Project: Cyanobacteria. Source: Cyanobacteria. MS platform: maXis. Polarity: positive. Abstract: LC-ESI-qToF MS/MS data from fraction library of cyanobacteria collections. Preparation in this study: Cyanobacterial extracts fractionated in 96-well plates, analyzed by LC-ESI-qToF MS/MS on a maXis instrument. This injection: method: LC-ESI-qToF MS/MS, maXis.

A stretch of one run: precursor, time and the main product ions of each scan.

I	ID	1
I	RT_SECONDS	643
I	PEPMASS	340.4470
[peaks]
103.041	67
150.064	80
255.241	100
271.144	58
296.134	62
297.141	57
303.216	68
338.231	42
338.344	59
$$$$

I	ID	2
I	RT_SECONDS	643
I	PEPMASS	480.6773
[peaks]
111.046	7
221.142	10
226.949	12
242.284	8
255.293	9
308.868	7
411.729	7
440.310	9
441.298	100
441.363	7
442.302	59
476.198	7
478.284	8
478.502	7
$$$$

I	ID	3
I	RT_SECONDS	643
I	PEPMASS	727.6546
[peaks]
134.043	32
167.069	25
200.082	25
226.952	100
311.181	28
320.871	28
353.914	28
458.280	26
511.905	27
592.807	32
685.429	41
686.433	30
725.050	26
725.463	30
$$$$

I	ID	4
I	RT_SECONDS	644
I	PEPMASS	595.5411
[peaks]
129.985	40
184.888	96
200.209	39
226.947	61
242.931	46
262.115	42
283.315	42
388.853	53
462.896	39
525.276	41
547.291	49
592.396	46
593.368	100
593.408	65
$$$$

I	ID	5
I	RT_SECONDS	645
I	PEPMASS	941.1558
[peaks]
226.949	19
228.953	6
243.940	7
294.941	5
343.020	5
352.243	5
362.921	8
430.913	5
441.299	7
521.626	5
522.597	100
523.602	34
524.601	13
566.892	6
$$$$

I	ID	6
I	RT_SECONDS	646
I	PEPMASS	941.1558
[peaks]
158.960	5
226.951	35
256.967	5
362.924	11
422.886	5
484.303	5
522.596	100
523.604	78
524.597	14
532.180	6
592.802	5
702.845	5
748.690	5
769.439	5
$$$$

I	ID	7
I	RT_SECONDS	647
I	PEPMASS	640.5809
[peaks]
158.964	73
188.988	57
217.159	53
226.947	60
229.139	47
243.949	42
284.263	100
300.982	43
339.054	43
467.337	41
473.210	55
566.789	47
569.318	73
637.464	42
$$$$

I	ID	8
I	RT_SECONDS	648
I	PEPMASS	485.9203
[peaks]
203.142	8
305.134	9
336.122	10
441.309	11
442.299	100
443.301	17
452.792	9
479.768	10
483.259	14
483.313	10
483.360	13
483.530	18
484.292	12
484.376	10
$$$$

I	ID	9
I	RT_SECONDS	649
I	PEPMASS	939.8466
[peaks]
226.947	11
430.910	5
522.594	100
523.598	29
524.601	8
936.634	5
$$$$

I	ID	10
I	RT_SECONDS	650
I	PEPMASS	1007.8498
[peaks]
135.003	10
226.947	27
294.946	9
400.141	9
430.918	14
441.291	13
661.430	9
713.961	9
939.595	100
940.595	87
941.597	17
942.596	11
1005.349	10
1005.647	10
$$$$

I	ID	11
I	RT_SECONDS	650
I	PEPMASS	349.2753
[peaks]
218.174	48
221.167	57
265.961	35
277.138	50
281.912	44
307.264	46
308.081	49
330.205	57
347.133	100
347.175	62
349.271	51
$$$$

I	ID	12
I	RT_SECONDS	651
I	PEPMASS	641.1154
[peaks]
265.963	11
280.174	7
282.316	7
283.255	7
311.295	14
312.296	7
373.299	7
397.055	6
430.901	6
478.521	7
569.309	9
612.413	8
637.964	10
639.405	100
$$$$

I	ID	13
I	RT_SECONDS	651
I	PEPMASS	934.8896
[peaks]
162.012	16
226.949	62
242.927	17
245.153	14
283.283	17
295.947	15
442.310	14
498.893	34
522.592	100
531.210	14
566.908	17
708.468	14
752.852	19
763.509	16
$$$$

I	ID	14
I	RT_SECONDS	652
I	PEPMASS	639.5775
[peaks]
120.075	65
188.064	66
226.959	100
228.962	56
257.100	56
283.263	75
363.921	68
371.170	56
436.900	57
465.330	56
569.316	62
570.318	61
603.363	56
619.724	73
$$$$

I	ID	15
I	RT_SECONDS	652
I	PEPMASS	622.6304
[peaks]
214.988	68
216.924	66
243.946	75
248.938	66
265.968	68
351.163	75
362.940	76
406.953	75
421.430	68
430.906	65
539.267	65
619.442	100
620.402	79
620.908	69
$$$$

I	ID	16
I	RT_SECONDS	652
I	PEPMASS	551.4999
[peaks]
133.086	100
171.063	62
172.061	60
200.104	65
213.183	70
226.952	62
370.215	62
442.302	61
462.270	69
465.493	61
479.271	59
482.262	99
537.905	58
540.900	69
$$$$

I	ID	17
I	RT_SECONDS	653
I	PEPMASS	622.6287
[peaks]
139.068	45
158.967	49
163.113	47
175.071	57
350.344	46
350.944	55
409.205	48
430.926	72
484.277	60
587.820	47
619.352	49
619.417	45
619.436	48
620.417	100
$$$$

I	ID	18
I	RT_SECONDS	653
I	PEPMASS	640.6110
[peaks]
158.963	100
172.119	59
223.092	55
311.295	66
312.287	50
336.936	69
341.190	59
508.956	49
569.816	52
608.423	51
617.908	50
636.931	58
637.951	55
638.440	83
$$$$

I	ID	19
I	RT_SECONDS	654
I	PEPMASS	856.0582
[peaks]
226.954	6
243.936	4
441.296	100
442.300	33
720.645	4
853.169	5
$$$$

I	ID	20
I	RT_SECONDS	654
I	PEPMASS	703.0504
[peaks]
115.076	12
129.986	17
158.962	52
184.893	11
226.952	61
247.837	11
294.938	15
362.926	27
430.915	100
431.923	16
498.904	27
566.888	21
700.667	13
701.465	14
$$$$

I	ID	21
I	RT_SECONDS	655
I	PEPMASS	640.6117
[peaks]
158.970	61
226.951	90
233.175	61
247.095	71
276.954	54
283.257	88
320.338	63
378.965	76
438.719	98
569.319	100
573.827	57
596.987	58
619.620	58
637.401	82
$$$$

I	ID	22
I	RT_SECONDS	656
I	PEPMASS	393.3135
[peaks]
149.024	61
158.964	100
210.013	55
226.946	76
309.171	63
374.222	48
390.268	71
391.196	93
$$$$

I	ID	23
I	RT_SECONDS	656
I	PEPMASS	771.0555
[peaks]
131.092	10
158.967	10
226.951	100
294.936	29
362.924	23
430.911	22
498.896	21
566.887	23
634.879	22
635.880	13
702.877	13
735.510	13
768.487	11
769.532	12
$$$$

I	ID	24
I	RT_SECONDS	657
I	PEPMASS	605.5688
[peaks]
207.068	31
270.275	33
298.232	34
315.240	33
320.999	32
325.058	36
336.935	33
345.925	40
401.935	62
469.919	100
473.230	37
493.278	88
523.689	32
603.497	38
$$$$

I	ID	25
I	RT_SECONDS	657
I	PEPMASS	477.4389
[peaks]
149.019	54
201.073	52
203.031	66
207.025	55
226.952	100
228.270	57
251.117	55
339.101	52
441.299	92
459.277	82
474.165	54
474.814	55
475.228	59
475.292	57
$$$$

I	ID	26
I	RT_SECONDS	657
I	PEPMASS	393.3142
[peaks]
132.987	49
149.024	38
162.917	52
226.949	100
307.225	39
325.966	40
329.088	39
358.237	43
391.098	43
391.187	50
391.264	31
$$$$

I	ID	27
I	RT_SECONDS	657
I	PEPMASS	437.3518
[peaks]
107.967	67
171.004	100
187.218	79
252.880	72
268.178	70
294.316	69
315.147	67
368.115	70
371.155	69
394.446	84
406.226	80
434.286	74
435.141	72
435.369	74
$$$$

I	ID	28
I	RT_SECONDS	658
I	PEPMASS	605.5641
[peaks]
94.997	69
133.001	67
173.077	100
226.951	99
265.960	71
283.839	68
303.907	67
313.905	64
336.931	84
494.269	79
573.858	69
579.391	77
602.491	65
603.451	81
$$$$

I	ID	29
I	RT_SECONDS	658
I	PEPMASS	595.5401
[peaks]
158.963	51
173.082	57
197.081	55
222.931	52
226.951	50
294.939	55
320.867	70
463.227	55
506.554	76
525.286	100
526.118	53
526.291	93
593.337	53
593.355	66
$$$$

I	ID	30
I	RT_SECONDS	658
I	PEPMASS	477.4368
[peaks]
149.024	38
173.020	40
184.882	36
217.087	39
226.951	40
238.906	50
405.364	43
441.296	100
460.238	41
474.343	54
475.092	45
475.300	40
475.791	37
475.821	40
$$$$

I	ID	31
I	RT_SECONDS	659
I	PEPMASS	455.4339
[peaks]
219.881	41
284.953	53
315.158	40
320.857	52
371.152	53
377.312	54
379.343	53
450.414	62
452.232	54
453.206	33
453.237	100
453.286	52
453.777	56
$$$$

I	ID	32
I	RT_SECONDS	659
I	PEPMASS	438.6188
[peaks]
135.000	58
146.073	57
160.050	65
191.088	66
242.280	64
306.002	56
368.157	53
369.196	55
371.158	100
377.868	53
379.297	58
397.265	52
422.111	56
436.482	79
$$$$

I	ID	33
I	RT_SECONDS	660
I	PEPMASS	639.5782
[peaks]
158.960	54
164.121	68
214.163	53
216.924	53
226.953	84
233.166	63
253.178	58
265.959	73
283.259	100
284.278	71
309.280	86
333.159	55
569.310	68
637.930	67
$$$$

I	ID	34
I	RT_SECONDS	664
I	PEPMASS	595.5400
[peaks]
141.053	23
147.117	25
226.951	100
268.293	26
294.933	23
351.279	26
362.928	28
415.054	23
430.916	47
451.325	23
460.937	24
562.360	29
571.399	26
593.632	30
$$$$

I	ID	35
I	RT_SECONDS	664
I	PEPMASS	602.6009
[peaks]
181.091	18
207.065	36
224.990	17
225.075	100
226.973	17
281.133	23
362.932	19
401.939	24
433.255	45
488.302	19
490.324	38
493.285	23
599.333	17
600.428	42
$$$$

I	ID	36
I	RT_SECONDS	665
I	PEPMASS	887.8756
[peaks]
135.100	9
158.959	8
226.949	20
362.937	11
455.314	100
456.318	31
457.268	10
459.230	8
469.287	12
719.859	8
729.428	8
750.913	8
885.636	10
886.054	8
$$$$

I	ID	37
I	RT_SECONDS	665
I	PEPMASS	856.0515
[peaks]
226.951	65
247.136	18
310.907	19
430.915	22
438.500	84
441.296	100
442.302	49
443.304	18
455.310	34
498.896	22
720.640	27
721.646	25
852.513	19
853.529	21
$$$$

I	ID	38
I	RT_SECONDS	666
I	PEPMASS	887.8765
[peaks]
158.961	9
226.953	12
297.244	8
319.726	8
441.294	12
453.306	8
455.312	100
456.316	38
457.322	9
471.288	8
483.905	8
566.894	9
737.063	7
885.771	9
$$$$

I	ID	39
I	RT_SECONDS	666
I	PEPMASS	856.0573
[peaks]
200.947	10
226.950	32
315.149	11
362.924	20
438.503	45
439.505	19
441.299	100
441.383	10
442.298	16
566.890	12
583.891	14
720.628	13
720.663	17
811.438	11
$$$$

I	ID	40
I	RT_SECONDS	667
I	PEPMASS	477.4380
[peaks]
127.148	100
228.225	73
228.270	70
270.980	78
272.982	79
294.188	78
343.230	78
393.204	71
402.096	76
433.330	71
441.296	71
441.759	81
474.362	70
475.089	75
$$$$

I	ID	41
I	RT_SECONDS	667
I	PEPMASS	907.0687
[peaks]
158.964	20
226.951	100
265.964	21
294.938	17
362.923	15
430.919	15
438.512	17
480.547	20
498.889	17
566.895	24
634.877	16
770.855	32
903.574	21
904.575	31
$$$$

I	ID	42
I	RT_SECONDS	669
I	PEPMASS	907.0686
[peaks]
158.962	23
226.951	100
265.968	26
308.966	15
362.927	22
430.913	20
438.509	12
471.289	12
566.894	17
634.882	19
770.853	15
771.861	13
903.559	33
904.564	16
$$$$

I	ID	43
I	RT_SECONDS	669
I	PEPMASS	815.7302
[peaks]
109.100	27
122.094	27
150.124	28
158.964	27
226.951	100
312.941	26
318.251	26
320.858	35
394.918	42
428.885	25
499.239	27
499.332	28
510.177	28
813.441	36
$$$$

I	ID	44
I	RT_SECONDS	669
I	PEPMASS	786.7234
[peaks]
122.092	19
158.965	28
226.951	100
243.945	20
293.206	19
324.271	20
420.243	28
515.885	19
583.888	21
666.473	25
667.471	26
720.644	25
727.497	21
783.558	31
$$$$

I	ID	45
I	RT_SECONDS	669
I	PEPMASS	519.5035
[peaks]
184.887	43
257.126	26
270.317	84
271.322	27
296.109	26
379.918	27
407.243	30
431.237	25
455.315	85
455.396	27
485.289	26
517.210	34
517.368	100
517.535	30
$$$$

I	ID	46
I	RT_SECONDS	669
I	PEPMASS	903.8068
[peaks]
150.130	12
226.950	100
269.197	15
430.916	14
431.241	12
471.280	17
480.523	14
486.363	12
519.369	12
566.884	17
592.819	13
634.871	23
770.850	22
838.848	17
$$$$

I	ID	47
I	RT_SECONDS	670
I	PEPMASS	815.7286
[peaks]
150.128	21
158.960	15
184.890	24
226.950	100
242.928	15
301.218	15
362.917	22
388.854	16
401.938	15
442.293	15
455.323	21
464.256	17
753.628	17
772.287	19
$$$$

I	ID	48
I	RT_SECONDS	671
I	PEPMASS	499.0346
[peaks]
158.962	16
181.048	9
199.056	10
226.950	100
255.120	7
362.925	20
388.842	6
455.308	50
456.316	27
496.324	8
496.568	14
497.237	8
497.270	6
497.305	7
$$$$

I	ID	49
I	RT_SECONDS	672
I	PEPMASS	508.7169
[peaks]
133.083	56
244.122	58
254.288	59
265.960	100
271.326	67
371.107	60
371.166	67
382.185	59
424.139	69
433.743	62
441.297	62
453.782	58
492.546	62
505.530	64
$$$$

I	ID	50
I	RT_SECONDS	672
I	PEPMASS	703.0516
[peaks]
90.977	13
158.962	41
226.951	100
243.939	14
271.084	21
320.145	17
362.924	60
430.911	63
431.931	22
498.898	16
566.891	17
640.451	15
700.475	70
701.465	44
$$$$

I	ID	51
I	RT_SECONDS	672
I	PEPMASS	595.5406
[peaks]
142.968	52
155.063	87
166.156	54
226.951	98
287.161	52
288.120	53
456.840	89
492.524	60
494.571	50
525.289	92
534.586	50
592.366	50
592.424	57
592.461	100
$$$$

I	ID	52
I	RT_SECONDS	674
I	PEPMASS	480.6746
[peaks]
133.084	13
149.017	20
156.989	15
208.948	12
226.254	13
242.243	13
256.262	22
411.276	12
419.402	12
441.297	100
442.302	53
477.313	15
478.258	13
478.325	18
$$$$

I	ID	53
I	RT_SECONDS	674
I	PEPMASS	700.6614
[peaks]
158.966	14
185.134	10
226.950	100
227.954	11
272.075	10
311.297	12
320.153	13
362.926	38
430.913	57
528.328	10
566.891	21
588.340	14
697.448	15
698.480	15
$$$$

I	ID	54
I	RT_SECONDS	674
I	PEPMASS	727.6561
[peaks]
226.952	40
252.877	33
305.175	33
362.925	34
430.925	39
431.237	30
434.881	30
450.268	37
452.286	77
463.203	29
660.798	32
685.433	100
686.437	55
725.558	38
$$$$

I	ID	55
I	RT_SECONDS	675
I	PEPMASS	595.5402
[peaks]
122.098	24
199.087	26
226.948	100
270.979	24
291.219	22
304.120	29
333.148	24
362.926	31
469.229	23
496.827	24
525.287	53
554.449	30
562.361	25
593.389	34
$$$$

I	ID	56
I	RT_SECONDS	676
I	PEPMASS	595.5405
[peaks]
158.965	100
167.011	31
216.930	35
226.953	74
298.177	33
320.859	37
362.933	54
456.841	33
525.280	60
553.450	44
553.991	37
564.323	35
593.362	38
593.888	55
$$$$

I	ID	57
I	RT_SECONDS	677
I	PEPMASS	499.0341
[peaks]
158.965	26
188.059	7
226.951	100
294.943	12
306.177	8
362.929	17
430.201	8
455.314	51
456.317	18
457.335	29
495.566	10
497.221	13
497.282	8
497.362	9
$$$$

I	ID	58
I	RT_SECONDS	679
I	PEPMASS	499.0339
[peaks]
120.969	12
158.962	20
226.951	100
227.960	9
252.880	10
262.133	8
294.932	9
362.925	21
455.310	41
456.315	24
457.342	11
495.570	14
496.576	14
497.353	8
$$$$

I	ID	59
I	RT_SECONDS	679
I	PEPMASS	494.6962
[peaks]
103.982	18
158.962	23
172.113	16
226.951	84
268.303	14
362.927	21
450.276	17
455.309	100
456.314	30
463.786	17
488.810	15
491.525	19
492.282	32
492.533	28
$$$$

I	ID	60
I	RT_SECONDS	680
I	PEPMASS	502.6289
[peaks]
158.965	41
184.893	33
226.952	100
265.970	31
319.065	25
319.146	37
362.925	32
363.938	25
437.240	81
457.260	33
496.807	25
500.290	27
500.325	26
500.523	91
$$$$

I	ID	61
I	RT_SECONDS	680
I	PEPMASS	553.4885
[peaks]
441.225	6
442.216	5
448.767	4
492.559	4
497.280	100
497.414	4
498.283	53
499.288	7
550.629	16
551.357	33
551.633	10
$$$$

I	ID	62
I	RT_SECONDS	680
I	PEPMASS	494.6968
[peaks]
141.053	22
158.968	17
165.017	19
226.951	100
267.282	18
273.215	17
362.926	36
424.349	17
455.206	18
455.265	18
455.314	90
456.309	39
463.338	19
491.538	26
$$$$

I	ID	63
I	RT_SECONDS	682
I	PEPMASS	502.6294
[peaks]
129.985	54
153.087	40
155.073	48
210.115	59
226.951	77
227.956	60
262.915	41
298.972	48
350.173	42
363.944	40
370.013	40
437.236	100
465.151	41
500.520	64
$$$$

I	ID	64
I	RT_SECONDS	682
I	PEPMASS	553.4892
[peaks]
226.949	25
227.964	13
317.155	10
404.154	11
441.211	16
465.242	20
477.267	10
497.279	100
497.521	11
498.283	38
550.629	17
550.822	10
551.351	77
551.629	13
$$$$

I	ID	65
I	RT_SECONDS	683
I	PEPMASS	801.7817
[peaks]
150.127	34
226.950	100
237.098	35
362.924	71
430.910	79
431.918	43
438.242	29
449.343	31
498.900	36
566.889	42
600.862	34
798.861	37
799.460	51
799.634	50
$$$$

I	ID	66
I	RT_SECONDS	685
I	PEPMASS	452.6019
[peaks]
175.015	82
201.201	70
210.219	62
228.230	75
252.868	87
279.147	70
312.325	67
318.112	93
413.266	74
415.305	100
432.887	75
438.357	74
450.249	87
450.281	84
$$$$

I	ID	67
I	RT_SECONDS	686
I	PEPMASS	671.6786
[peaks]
158.964	29
226.954	48
257.110	31
283.270	26
362.928	42
401.933	29
464.922	27
504.362	27
668.405	45
669.420	75
669.472	93
669.578	28
669.631	37
669.964	100
$$$$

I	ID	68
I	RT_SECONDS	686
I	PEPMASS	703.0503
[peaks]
158.964	39
226.951	100
272.128	13
280.996	12
362.928	23
430.912	45
431.925	12
432.930	17
469.924	15
498.901	20
566.886	17
591.421	12
695.866	11
701.498	27
$$$$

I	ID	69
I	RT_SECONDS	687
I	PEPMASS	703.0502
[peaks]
158.961	42
226.951	66
227.949	12
257.098	12
294.942	16
362.925	38
379.322	11
404.910	11
430.915	100
431.921	18
498.900	34
566.895	33
634.872	15
701.391	17
$$$$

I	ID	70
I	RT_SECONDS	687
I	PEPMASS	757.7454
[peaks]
158.962	76
226.949	100
228.956	37
291.182	36
342.191	45
357.148	42
486.943	36
531.355	42
556.862	40
717.403	36
754.526	68
755.457	60
756.183	42
757.738	41
$$$$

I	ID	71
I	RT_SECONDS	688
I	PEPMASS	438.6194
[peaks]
114.102	58
177.167	57
201.037	49
214.250	100
217.109	51
284.307	49
300.969	50
307.956	52
313.075	63
315.156	50
357.147	74
371.167	69
372.160	52
389.311	63
$$$$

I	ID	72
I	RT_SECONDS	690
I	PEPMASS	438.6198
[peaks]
135.003	53
141.162	56
156.984	62
172.113	51
253.869	52
266.030	53
271.094	53
285.129	57
351.201	59
369.217	59
371.164	100
401.278	54
409.036	51
436.252	54
$$$$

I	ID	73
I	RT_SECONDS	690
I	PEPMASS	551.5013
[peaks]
122.094	49
127.033	50
224.062	56
226.964	41
266.287	41
298.342	42
330.973	45
481.264	60
497.269	41
510.519	41
549.289	100
549.359	61
549.419	56
549.575	49
$$$$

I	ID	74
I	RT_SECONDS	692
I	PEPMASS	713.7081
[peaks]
158.961	44
177.093	36
226.952	88
430.906	32
440.952	34
491.171	34
505.934	32
506.270	33
645.471	33
660.419	36
702.076	47
710.484	35
711.426	100
711.498	44
$$$$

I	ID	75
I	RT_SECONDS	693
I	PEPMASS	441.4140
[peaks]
173.080	6
210.117	8
214.252	8
242.283	7
269.958	6
276.113	7
353.119	6
370.858	7
371.162	14
377.664	7
438.502	89
439.235	17
439.464	12
439.504	100
$$$$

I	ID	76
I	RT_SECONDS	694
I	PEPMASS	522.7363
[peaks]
108.079	13
254.279	18
270.315	28
388.845	15
455.310	30
456.311	14
456.846	13
480.512	100
481.517	38
485.814	12
488.259	13
514.333	13
519.561	14
520.582	26
$$$$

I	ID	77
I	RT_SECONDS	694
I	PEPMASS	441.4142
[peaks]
175.075	5
183.103	6
197.976	6
214.247	6
303.842	7
305.151	7
351.700	7
371.170	7
373.153	6
385.386	5
438.243	6
438.502	100
439.243	6
439.508	63
$$$$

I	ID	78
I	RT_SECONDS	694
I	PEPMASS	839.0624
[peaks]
158.963	22
209.034	12
214.163	13
226.950	100
265.964	14
294.939	15
362.918	21
430.908	18
498.910	14
566.881	29
702.867	27
770.848	15
771.484	17
794.682	12
$$$$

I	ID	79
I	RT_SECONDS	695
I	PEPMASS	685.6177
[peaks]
158.964	11
169.046	6
195.072	7
226.951	15
239.091	6
244.919	7
422.877	6
479.968	7
483.334	8
575.371	6
614.343	9
683.187	7
683.430	100
683.521	8
$$$$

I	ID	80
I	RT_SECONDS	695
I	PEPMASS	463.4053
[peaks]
158.964	43
195.142	18
226.950	100
227.953	27
275.155	17
362.918	16
392.934	16
393.212	60
393.305	18
416.221	16
419.316	23
430.922	25
460.419	18
461.205	17
$$$$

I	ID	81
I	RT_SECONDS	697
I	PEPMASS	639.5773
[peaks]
122.094	54
129.987	43
158.967	52
171.120	48
226.953	79
283.263	100
362.923	52
364.897	72
401.941	49
430.909	46
504.958	58
569.308	89
570.304	61
637.393	87
$$$$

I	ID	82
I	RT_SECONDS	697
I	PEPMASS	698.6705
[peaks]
158.961	17
226.948	100
241.200	13
265.973	14
362.923	15
401.947	13
426.274	18
430.912	47
461.825	14
566.886	35
567.891	19
696.417	15
696.655	19
698.661	20
$$$$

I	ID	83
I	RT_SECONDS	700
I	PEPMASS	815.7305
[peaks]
129.980	52
150.122	86
226.949	100
259.114	52
271.133	52
277.116	83
417.283	87
418.273	58
538.297	53
584.384	55
647.358	67
812.623	57
813.451	54
813.497	55
$$$$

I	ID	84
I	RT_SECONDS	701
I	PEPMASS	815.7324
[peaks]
158.960	41
216.923	23
226.949	100
272.198	27
318.132	27
323.112	26
362.913	36
420.176	24
719.863	24
757.547	28
812.567	41
812.626	33
812.737	26
813.623	42
$$$$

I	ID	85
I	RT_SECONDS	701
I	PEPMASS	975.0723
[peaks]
158.962	13
226.950	100
227.956	14
265.959	14
362.924	35
430.912	31
478.342	11
655.257	11
690.884	14
702.858	29
770.839	16
838.838	31
971.663	29
972.661	20
$$$$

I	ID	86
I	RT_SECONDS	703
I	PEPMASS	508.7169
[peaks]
169.049	37
188.102	43
243.940	36
256.312	36
281.702	41
377.096	38
421.226	62
422.227	50
439.201	36
441.293	100
466.451	37
469.324	52
470.387	40
505.393	37
$$$$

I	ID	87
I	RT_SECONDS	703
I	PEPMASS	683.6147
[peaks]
186.088	60
226.950	100
257.093	54
429.276	55
465.244	54
506.341	54
551.563	65
557.274	55
570.870	55
613.334	98
657.339	58
663.440	78
680.508	75
681.473	71
$$$$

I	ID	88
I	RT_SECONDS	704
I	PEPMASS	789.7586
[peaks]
207.102	34
226.950	100
235.095	32
279.088	54
297.099	27
362.927	33
430.917	26
515.888	30
617.398	29
651.877	39
678.436	26
729.529	23
786.580	37
787.591	34
$$$$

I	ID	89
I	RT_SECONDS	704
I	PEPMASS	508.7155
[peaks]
200.099	43
238.956	44
265.952	43
305.093	49
308.022	50
315.220	48
381.191	48
395.151	44
421.236	44
439.142	53
442.304	86
469.335	69
470.331	100
506.564	69
$$$$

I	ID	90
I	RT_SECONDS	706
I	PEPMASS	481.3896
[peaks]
149.022	20
226.251	22
229.230	24
254.275	22
256.268	20
284.297	24
315.159	23
441.295	100
442.297	65
443.249	25
462.738	21
478.236	23
478.275	27
479.246	23
$$$$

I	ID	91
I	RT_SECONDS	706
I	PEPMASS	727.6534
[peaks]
226.952	84
320.864	31
417.271	28
452.289	39
494.577	29
592.814	31
658.376	32
660.814	29
685.426	100
686.439	74
688.440	34
707.577	28
723.526	35
725.547	38
$$$$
